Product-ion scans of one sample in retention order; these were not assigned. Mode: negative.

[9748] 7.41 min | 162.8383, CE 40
61.9875,1
78.9768,1
92.9585,2
120.9542,1
135.0059,9
136.0074,1
137.0033,1
147.0437,1
162.8385,100

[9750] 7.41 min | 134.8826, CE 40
92.0245,2
92.9591,2
99.9242,5
134.8834,100

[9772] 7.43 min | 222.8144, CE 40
94.9300,6
110.9251,20
128.8911,100
129.8917,8
130.8882,43
138.9200,32
196.9112,9
222.8152,5

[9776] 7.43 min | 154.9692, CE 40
61.9873,100
112.9222,8

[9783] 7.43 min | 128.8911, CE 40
102.9874,3
128.8911,100

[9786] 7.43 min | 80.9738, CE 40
79.2911,100

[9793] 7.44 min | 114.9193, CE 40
70.9975,12
86.9925,35
99.9247,84
100.9246,9
102.9877,100
103.9880,16
104.9849,14
114.9187,54

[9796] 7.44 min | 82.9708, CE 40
51.9500,86
54.2086,91
55.3324,91
55.7513,91
58.8004,88
65.4958,100
67.1109,92
70.0457,97
74.4092,94
80.1440,91

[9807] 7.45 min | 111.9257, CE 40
52.4979,12
53.0094,11
80.0588,13
99.7774,12
108.3434,11
109.1764,12
111.9260,100

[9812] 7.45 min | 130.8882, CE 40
86.9928,1
102.9874,5
103.9887,1
115.9198,1
130.8883,100

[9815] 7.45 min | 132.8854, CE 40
92.0241,1
92.9587,1
99.9250,1
100.9321,1
104.9849,1
115.9200,5
116.9190,1
132.8853,100

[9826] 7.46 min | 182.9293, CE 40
61.9873,100
182.9294,54

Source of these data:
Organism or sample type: Homo sapiens
MS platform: Thermo Q Exactive HF-X Orbitrap
Sample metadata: genotype: ESRP1 knockdown (shRNA); strain: SNU-668 Erastin-resistant; material: gastric cancer cells; method: negative ion mode; treatment: Knockout; chromatography: Reversed phase; ACQUITY UPLC HSS T3 (100 x 2.1 mm, 1.8 µm)
Dataset: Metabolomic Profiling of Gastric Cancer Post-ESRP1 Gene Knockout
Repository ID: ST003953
